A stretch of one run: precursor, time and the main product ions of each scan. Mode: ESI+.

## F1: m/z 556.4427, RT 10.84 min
**Dominant (25-100%)** 89.060 / 133.086
**Intermediate (5-25%)** 85.101 / 87.044 / 117.091 / 177.112 / 257.248 / 539.416
**Minor (0-5%)** 97.101 / 99.117 / 111.117 / 169.195 / 213.221 / 221.138 / 283.175 / 301.273 / 371.228 / 447.348

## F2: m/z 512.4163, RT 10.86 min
**Dominant (25-100%)** 89.060 / 133.086
**Intermediate (5-25%)** 85.101 / 117.091 / 177.112 / 257.248 / 327.201 / 495.390
**Minor (0-5%)** 87.044 / 97.101 / 99.117 / 111.117 / 170.118 / 172.133 / 213.221 / 221.139 / 301.274 / 447.348

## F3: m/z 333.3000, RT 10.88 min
**Dominant (25-100%)** 85.101 / 89.060 / 151.097
**Intermediate (5-25%)** 81.070 / 83.086 / 95.086 / 107.070 / 133.086 / 283.242 / 301.217
**Minor (0-5%)** 105.070 / 107.086 / 109.101 / 119.086 / 121.101 / 133.101 / 145.101 / 173.133

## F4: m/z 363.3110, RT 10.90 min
**Dominant (25-100%)** 89.060 / 133.086
**Intermediate (5-25%)** 85.101 / 107.070 / 151.097 / 177.112 / 195.123
**Minor (0-5%)** 97.101 / 363.311

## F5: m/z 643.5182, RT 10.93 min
**Dominant (25-100%)** 262.253 / 280.264 / 500.483 / 518.494
**Intermediate (5-25%)** 79.055 / 81.070 / 83.086 / 91.054 / 93.070 / 94.065 / 95.086 / 97.101 / 105.070 / 109.101 / 119.086 / 126.032 / 133.101 / 256.264

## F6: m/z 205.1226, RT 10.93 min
**Dominant (25-100%)** 159.081 / 205.123
**Intermediate (5-25%)** 91.054 / 113.964 / 121.065 / 131.974 / 132.057 / 135.081 / 144.057 / 145.065 / 147.081 / 149.060 / 158.073 / 161.096 / 163.076 / 172.089 / 187.112
**Minor (0-5%)** 145.101

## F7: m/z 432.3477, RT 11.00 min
**Dominant (25-100%)** 93.070 / 95.086 / 107.086 / 109.101 / 121.101 / 149.133 / 165.128 / 177.128 / 236.201 / 400.322
**Intermediate (5-25%)** 81.070 / 111.117 / 119.086 / 123.117 / 147.117 / 159.117 / 224.203 / 355.228

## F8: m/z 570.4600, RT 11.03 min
**Dominant (25-100%)** 89.060 / 133.086
**Intermediate (5-25%)** 85.101 / 177.113 / 223.064 / 227.201 / 299.062 / 371.228
**Minor (0-5%)** 87.044 / 145.123 / 183.211 / 221.139 / 225.044 / 227.106 / 283.176 / 327.200 / 447.348 / 553.433

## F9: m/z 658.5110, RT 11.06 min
**Dominant (25-100%)** 89.060 / 133.086
**Intermediate (5-25%)** 85.101 / 87.044 / 117.091 / 177.113 / 227.201 / 271.263
**Minor (0-5%)** 97.101 / 221.137 / 315.289 / 641.482

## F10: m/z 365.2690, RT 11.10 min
**Dominant (25-100%)** 333.243
**Intermediate (5-25%)** 93.070 / 95.086 / 107.086 / 109.065 / 109.101 / 119.086 / 135.081 / 137.096 / 149.096 / 177.128
**Minor (0-5%)** 81.070 / 121.101 / 123.080 / 133.101 / 165.091 / 191.143 / 301.215

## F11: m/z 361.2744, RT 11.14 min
**Dominant (25-100%)** 133.101 / 329.248
**Intermediate (5-25%)** 91.054 / 93.070 / 95.085 / 105.070 / 107.086 / 109.101 / 119.086 / 121.101 / 131.086 / 135.081 / 145.102 / 149.096 / 179.143 / 191.143 / 311.237
**Minor (0-5%)** 159.117

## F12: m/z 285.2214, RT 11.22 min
**Dominant (25-100%)** 285.218
**Intermediate (5-25%)** 83.086 / 95.086 / 109.101 / 145.101 / 183.117 / 197.132 / 211.112 / 211.148 / 225.128 / 267.211
**Minor (0-5%)** 81.070 / 123.116 / 149.133 / 169.101 / 173.132 / 207.118 / 226.210

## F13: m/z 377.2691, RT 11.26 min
**Dominant (25-100%)** 135.117 / 191.107 / 231.159 / 261.185 / 345.243
**Intermediate (5-25%)** 81.070 / 85.065 / 93.070 / 95.086 / 97.065 / 107.086 / 153.128 / 163.112 / 165.128 / 177.128 / 203.144 / 317.248 / 377.267

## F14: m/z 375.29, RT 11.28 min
**Dominant (25-100%)** 147.117 / 343.264
**Intermediate (5-25%)** 81.070 / 91.054 / 93.070 / 95.086 / 105.070 / 107.086 / 119.086 / 121.101 / 123.081 / 133.101 / 135.117 / 145.101 / 149.097 / 179.143 / 191.143 / 325.253

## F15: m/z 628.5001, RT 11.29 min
**Dominant (25-100%)** 89.060 / 133.086
**Intermediate (5-25%)** 85.101 / 87.044 / 97.101 / 117.091 / 177.112 / 285.278 / 611.473
**Minor (0-5%)** 83.086 / 99.117 / 107.070 / 111.117 / 221.138 / 329.305 / 415.253 / 447.347 / 628.500

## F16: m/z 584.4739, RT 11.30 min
**Dominant (25-100%)** 89.060 / 133.086
**Intermediate (5-25%)** 85.101 / 97.101 / 117.091 / 177.112 / 285.279 / 371.228 / 567.447
**Minor (0-5%)** 83.086 / 87.044 / 111.117 / 125.132 / 197.227 / 221.138 / 283.175 / 329.305 / 447.347

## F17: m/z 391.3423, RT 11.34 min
**Dominant (25-100%)** 89.060 / 133.086 / 195.123
**Intermediate (5-25%)** 85.101 / 107.070 / 151.097 / 177.113 / 391.342
**Minor (0-5%)** 83.086 / 97.101

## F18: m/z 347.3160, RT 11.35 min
**Dominant (25-100%)** 89.060 / 151.097
**Intermediate (5-25%)** 85.101 / 107.070 / 133.086
**Minor (0-5%)** 83.086 / 97.101

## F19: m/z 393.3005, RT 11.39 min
**Dominant (25-100%)** 135.081 / 177.128 / 361.274
**Intermediate (5-25%)** 81.070 / 93.070 / 95.086 / 101.096 / 107.086 / 109.065 / 121.101 / 123.081 / 133.101 / 147.117 / 149.096 / 165.091 / 165.128 / 191.143 / 209.154

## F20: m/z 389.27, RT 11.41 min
**Dominant (25-100%)** 357.280
**Intermediate (5-25%)** 81.070 / 93.070 / 95.086 / 107.086 / 109.101 / 119.086 / 121.101 / 123.080 / 133.101 / 135.117 / 147.117 / 161.133 / 165.128 / 173.133 / 179.143 / 191.143 / 339.269

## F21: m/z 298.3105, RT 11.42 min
**Dominant (25-100%)** 298.310
**Intermediate (5-25%)** 172.170 / 268.214
**Minor (0-5%)** 87.044 / 99.905 / 112.861

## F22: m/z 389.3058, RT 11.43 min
**Dominant (25-100%)** 357.279
**Intermediate (5-25%)** 81.070 / 93.070 / 95.086 / 107.086 / 109.101 / 119.086 / 121.101 / 123.081 / 133.101 / 147.117 / 161.133 / 163.148 / 165.128 / 173.133 / 191.143 / 339.269 / 389.304

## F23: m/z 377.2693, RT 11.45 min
**Dominant (25-100%)** 135.117 / 153.128 / 191.107 / 231.159 / 261.185 / 345.243
**Intermediate (5-25%)** 81.070 / 85.065 / 93.070 / 95.086 / 97.065 / 107.086 / 163.112 / 165.128 / 177.128 / 203.143 / 317.248 / 377.273

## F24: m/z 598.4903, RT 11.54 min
**Dominant (25-100%)** 89.060 / 133.086
**Intermediate (5-25%)** 85.101 / 97.101 / 117.091 / 177.113 / 299.295 / 371.229 / 581.465
**Minor (0-5%)** 83.086 / 87.044 / 99.117 / 107.071 / 111.117 / 221.138 / 283.176 / 343.321 / 447.347

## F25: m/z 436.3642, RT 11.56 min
**Dominant (25-100%)** 117.055
**Intermediate (5-25%)** 85.101 / 87.044 / 89.060 / 163.097 / 223.118
**Minor (0-5%)** 103.039 / 103.076 / 133.086 / 161.081 / 195.123

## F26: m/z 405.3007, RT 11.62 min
**Dominant (25-100%)** 191.107 / 289.216 / 373.274
**Intermediate (5-25%)** 81.070 / 83.086 / 85.065 / 89.060 / 95.086 / 107.086 / 121.102 / 163.148 / 173.133 / 177.128 / 181.159 / 203.143 / 259.191 / 345.280
**Minor (0-5%)** 97.101

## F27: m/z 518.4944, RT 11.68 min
**Dominant (25-100%)** 81.070 / 280.264 / 500.484 / 518.495
**Intermediate (5-25%)** 79.054 / 83.086 / 91.054 / 93.070 / 95.086 / 97.101 / 105.070 / 109.101 / 119.086 / 133.101 / 262.253 / 501.357
**Minor (0-5%)** 111.117 / 123.117

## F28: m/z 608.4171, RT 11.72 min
**Dominant (25-100%)** 81.070 / 83.086 / 95.086 / 109.101 / 121.101 / 155.107 / 165.164 / 183.175 / 275.237 / 293.247 / 316.176 / 362.306 / 426.250 / 608.418
**Intermediate (5-25%)** 107.086 / 219.211 / 237.222 / 247.242

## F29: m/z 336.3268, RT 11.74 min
**Dominant (25-100%)** 81.070 / 83.086 / 93.070 / 95.086 / 97.101 / 107.086 / 109.101 / 121.101 / 123.117 / 133.101 / 135.117 / 147.117 / 301.289 / 319.300 / 336.327
**Intermediate (5-25%)** 97.065 / 111.117 / 161.133

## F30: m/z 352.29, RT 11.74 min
**Dominant (25-100%)** 81.070 / 101.060 / 129.055 / 147.863 / 159.141 / 173.081 / 177.065 / 252.196 / 330.719

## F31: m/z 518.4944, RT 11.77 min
**Dominant (25-100%)** 95.086 / 262.253 / 280.264 / 500.483 / 518.494
**Intermediate (5-25%)** 79.054 / 81.070 / 83.086 / 91.054 / 93.070 / 97.101 / 105.070 / 109.101 / 119.086 / 123.117 / 133.101
**Minor (0-5%)** 135.117 / 501.360

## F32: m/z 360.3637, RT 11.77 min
**Dominant (25-100%)** 91.054 / 360.363
**Intermediate (5-25%)** 268.300
**Minor (0-5%)** 278.121

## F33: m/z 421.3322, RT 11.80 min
**Dominant (25-100%)** 389.306
**Intermediate (5-25%)** 81.070 / 93.070 / 95.086 / 101.097 / 107.086 / 121.101 / 123.081 / 135.081 / 177.128 / 209.154
**Minor (0-5%)** 83.086 / 109.101 / 119.086 / 133.101 / 149.133 / 165.091 / 357.279

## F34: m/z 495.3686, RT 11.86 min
**Dominant (25-100%)** 95.086 / 303.268 / 361.274 / 363.290 / 385.310 / 399.326 / 427.323 / 445.331 / 477.360
**Intermediate (5-25%)** 81.070 / 109.101 / 145.101 / 157.086 / 285.258 / 325.289 / 367.302 / 395.296 / 417.336

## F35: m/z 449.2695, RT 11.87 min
**Dominant (25-100%)** 88.022 / 200.147 / 312.271 / 344.245
**Intermediate (5-25%)** 76.022 / 83.086 / 119.993 / 220.119 / 232.120 / 404.211 / 417.280
**Minor (0-5%)** 81.070 / 95.086 / 109.102 / 119.086 / 123.117 / 125.132 / 447.347

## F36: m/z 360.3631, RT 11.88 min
**Dominant (25-100%)** 91.054 / 360.363
**Intermediate (5-25%)** 268.300

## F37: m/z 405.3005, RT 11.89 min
**Dominant (25-100%)** 81.070 / 163.148 / 173.132 / 177.127 / 181.159 / 191.107 / 203.143 / 259.190 / 289.216 / 373.275
**Intermediate (5-25%)** 83.086 / 85.065 / 95.086 / 97.101 / 107.086 / 109.102 / 135.081 / 345.280

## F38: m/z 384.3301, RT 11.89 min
**Dominant (25-100%)** 81.070 / 83.086 / 95.086 / 97.101 / 109.101 / 121.101 / 123.117 / 135.117 / 301.288 / 319.300 / 336.327
**Intermediate (5-25%)** 93.070 / 107.086 / 111.117 / 133.102 / 149.133 / 175.149 / 367.304

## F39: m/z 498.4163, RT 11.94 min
**Dominant (25-100%)** 81.070 / 83.086 / 93.070 / 95.086 / 97.101 / 107.086 / 109.101 / 123.117 / 133.101 / 151.112 / 169.123 / 245.227 / 263.237 / 299.258 / 481.389
**Intermediate (5-25%)** 105.070 / 121.101 / 135.117

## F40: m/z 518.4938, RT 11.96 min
**Dominant (25-100%)** 95.086 / 262.253 / 280.264 / 500.483 / 518.496
**Intermediate (5-25%)** 79.055 / 81.070 / 83.086 / 91.054 / 93.070 / 97.101 / 105.070 / 107.086 / 109.101 / 119.085 / 121.101 / 135.117 / 299.063

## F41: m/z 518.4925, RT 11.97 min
**Dominant (25-100%)** 81.070 / 262.253 / 280.264 / 500.483 / 518.493
**Intermediate (5-25%)** 79.054 / 83.086 / 91.054 / 93.070 / 95.086 / 97.101 / 105.070 / 109.101 / 111.117 / 119.086 / 133.101 / 256.263 / 299.062

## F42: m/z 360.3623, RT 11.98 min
**Dominant (25-100%)** 91.054 / 360.363
**Intermediate (5-25%)** 268.300
**Minor (0-5%)** 200.147 / 278.120

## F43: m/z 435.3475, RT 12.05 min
**Dominant (25-100%)** 81.070 / 95.086 / 107.086 / 109.101 / 131.086 / 133.102 / 301.288 / 305.282 / 325.289 / 399.326 / 417.337
**Intermediate (5-25%)** 93.070 / 145.101 / 147.117 / 157.087 / 191.107 / 299.274 / 403.320

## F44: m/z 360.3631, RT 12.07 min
**Dominant (25-100%)** 91.054 / 360.363
**Intermediate (5-25%)** 268.300

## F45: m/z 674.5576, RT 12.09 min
**Dominant (25-100%)** 277.216 / 295.227 / 309.242
**Intermediate (5-25%)** 81.070 / 85.102 / 93.070 / 95.086 / 99.081 / 107.086 / 109.101 / 113.096 / 121.101 / 139.112 / 141.128 / 147.117 / 165.128 / 199.169 / 327.254

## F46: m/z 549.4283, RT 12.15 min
**Dominant (25-100%)** 201.068 / 237.089
**Intermediate (5-25%)** 85.101 / 109.101 / 119.085 / 155.107 / 173.118 / 183.057 / 191.084 / 219.079 / 269.114
**Minor (0-5%)** 187.134 / 377.246 / 409.269 / 549.428

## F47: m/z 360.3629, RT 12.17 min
**Dominant (25-100%)** 91.054 / 360.363
**Intermediate (5-25%)** 268.300

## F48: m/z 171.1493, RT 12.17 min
**Dominant (25-100%)** 89.071 / 171.149
**Intermediate (5-25%)** 83.086

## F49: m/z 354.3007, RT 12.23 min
**Dominant (25-100%)** 103.076 / 166.123 / 168.175 / 182.191 / 198.149 / 212.165
**Intermediate (5-25%)** 81.070 / 84.045 / 95.086 / 99.044 / 107.086 / 109.101 / 121.102 / 138.128 / 148.112 / 180.139 / 256.264 / 336.290

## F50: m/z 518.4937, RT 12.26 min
**Dominant (25-100%)** 81.070 / 262.253 / 280.264 / 500.483 / 518.494
**Intermediate (5-25%)** 79.055 / 83.086 / 91.054 / 93.070 / 95.086 / 96.081 / 97.101 / 109.101 / 119.086 / 121.101 / 133.101
**Minor (0-5%)** 107.086 / 123.117

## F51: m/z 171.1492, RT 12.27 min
**Dominant (25-100%)** 89.071 / 171.149
**Intermediate (5-25%)** 83.086

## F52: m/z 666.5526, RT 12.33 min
**Dominant (25-100%)** 145.122
**Intermediate (5-25%)** 311.294 / 447.346
**Minor (0-5%)** 81.070 / 94.964 / 148.014 / 158.965 / 200.065 / 226.952 / 279.083 / 566.221

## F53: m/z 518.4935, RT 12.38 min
**Dominant (25-100%)** 95.086 / 262.253 / 280.263 / 500.484 / 518.494
**Intermediate (5-25%)** 79.054 / 81.070 / 83.086 / 89.060 / 91.054 / 93.070 / 97.101 / 109.101 / 111.117 / 119.086 / 121.101 / 133.102 / 147.117

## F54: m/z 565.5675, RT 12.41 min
**Dominant (25-100%)** 281.295 / 282.279 / 309.326 / 310.311
**Intermediate (5-25%)** 299.306 / 327.337 / 565.562

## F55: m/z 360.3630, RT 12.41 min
**Dominant (25-100%)** 91.054 / 360.363
**Intermediate (5-25%)** 268.300
**Minor (0-5%)** 209.021 / 342.315

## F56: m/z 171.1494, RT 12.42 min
**Dominant (25-100%)** 89.071 / 171.149
**Intermediate (5-25%)** 83.086

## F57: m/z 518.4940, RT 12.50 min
**Dominant (25-100%)** 262.253 / 280.264 / 500.483 / 518.496
**Intermediate (5-25%)** 79.054 / 81.070 / 83.086 / 91.054 / 93.070 / 94.065 / 95.086 / 97.101 / 105.070 / 109.101 / 119.086 / 133.101
**Minor (0-5%)** 121.101 / 256.265

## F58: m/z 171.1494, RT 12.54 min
**Dominant (25-100%)** 89.071 / 171.149
**Intermediate (5-25%)** 83.086

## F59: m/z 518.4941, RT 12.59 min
**Dominant (25-100%)** 262.253 / 280.264 / 500.483 / 518.494
**Intermediate (5-25%)** 79.055 / 81.070 / 83.086 / 91.054 / 93.070 / 94.065 / 95.086 / 97.101 / 105.070 / 109.102 / 119.086 / 121.101 / 133.101
**Minor (0-5%)** 256.264

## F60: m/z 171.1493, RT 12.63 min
**Dominant (25-100%)** 89.071 / 171.149
**Intermediate (5-25%)** 83.086

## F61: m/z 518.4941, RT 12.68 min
**Dominant (25-100%)** 262.253 / 280.264 / 500.484 / 518.495
**Intermediate (5-25%)** 79.055 / 81.070 / 83.086 / 91.054 / 93.070 / 94.065 / 95.086 / 97.101 / 105.070 / 109.101 / 119.086 / 121.102
**Minor (0-5%)** 96.081 / 115.076

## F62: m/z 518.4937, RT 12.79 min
**Dominant (25-100%)** 262.253 / 280.263 / 500.483 / 518.492
**Intermediate (5-25%)** 79.055 / 81.070 / 83.086 / 91.054 / 93.070 / 95.086 / 97.101 / 105.070 / 109.101 / 119.086 / 133.101 / 229.144
**Minor (0-5%)** 245.226 / 256.264

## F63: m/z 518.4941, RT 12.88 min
**Dominant (25-100%)** 81.070 / 262.253 / 280.264 / 500.483 / 518.496
**Intermediate (5-25%)** 79.054 / 83.086 / 91.054 / 93.070 / 94.065 / 95.086 / 97.101 / 105.070 / 109.101 / 119.086
**Minor (0-5%)** 107.085 / 123.117 / 133.102

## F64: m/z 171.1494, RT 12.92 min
**Dominant (25-100%)** 89.071 / 171.149
**Intermediate (5-25%)** 83.086

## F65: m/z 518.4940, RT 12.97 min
**Dominant (25-100%)** 262.253 / 280.264 / 500.483 / 518.495
**Intermediate (5-25%)** 79.055 / 81.070 / 83.086 / 91.054 / 93.070 / 94.065 / 95.086 / 97.101 / 105.070 / 109.101 / 119.086 / 121.101 / 133.101
**Minor (0-5%)** 96.081

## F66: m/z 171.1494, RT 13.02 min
**Dominant (25-100%)** 89.071 / 171.149
**Intermediate (5-25%)** 83.086

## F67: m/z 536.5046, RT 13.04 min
**Dominant (25-100%)** 262.253 / 280.264
**Intermediate (5-25%)** 81.070 / 93.070 / 94.065 / 95.086 / 109.101 / 250.253 / 518.495
**Minor (0-5%)** 79.054 / 83.086 / 91.054 / 105.070 / 107.086 / 119.086 / 121.101 / 133.101 / 135.117

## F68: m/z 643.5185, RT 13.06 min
**Dominant (25-100%)** 262.253 / 280.264 / 500.483 / 518.494
**Intermediate (5-25%)** 79.055 / 81.070 / 83.086 / 91.054 / 93.070 / 94.065 / 95.086 / 96.081 / 97.101 / 105.070 / 109.101 / 119.086 / 133.101 / 256.264

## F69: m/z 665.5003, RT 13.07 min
**Dominant (25-100%)** 130.003 / 148.014 / 540.476 / 558.487 / 665.500
**Intermediate (5-25%)** 101.972

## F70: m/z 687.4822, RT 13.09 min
**Dominant (25-100%)** 169.996 / 687.482
**Intermediate (5-25%)** 151.985
**Minor (0-5%)** 89.060 / 124.938 / 262.254 / 431.241 / 500.482 / 669.472

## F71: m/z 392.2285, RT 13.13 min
**Dominant (25-100%)** 111.044 / 215.128
**Intermediate (5-25%)** 115.076 / 129.055 / 143.070 / 161.081
**Minor (0-5%)** 83.049 / 97.065

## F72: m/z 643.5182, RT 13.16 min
**Dominant (25-100%)** 262.253 / 280.264 / 500.483 / 518.494
**Intermediate (5-25%)** 79.055 / 81.070 / 83.086 / 91.054 / 93.070 / 94.065 / 95.086 / 97.101 / 105.070 / 109.101 / 119.086 / 126.032 / 133.101
**Minor (0-5%)** 625.510

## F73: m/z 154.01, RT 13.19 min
**Dominant (25-100%)** 84.960 / 90.001 / 99.006 / 101.011 / 112.967 / 130.978 / 130.989
**Intermediate (5-25%)** 89.002 / 89.951 / 89.963 / 90.020 / 90.948 / 99.987 / 102.970 / 112.979 / 113.017 / 113.964 / 117.998

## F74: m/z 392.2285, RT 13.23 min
**Dominant (25-100%)** 215.128
**Intermediate (5-25%)** 111.044 / 115.075 / 129.054 / 143.071 / 161.081
**Minor (0-5%)** 83.049 / 90.977 / 97.065 / 149.023 / 150.027 / 232.929

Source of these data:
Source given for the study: environmental samples
Mass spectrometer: Q Exactive
Sample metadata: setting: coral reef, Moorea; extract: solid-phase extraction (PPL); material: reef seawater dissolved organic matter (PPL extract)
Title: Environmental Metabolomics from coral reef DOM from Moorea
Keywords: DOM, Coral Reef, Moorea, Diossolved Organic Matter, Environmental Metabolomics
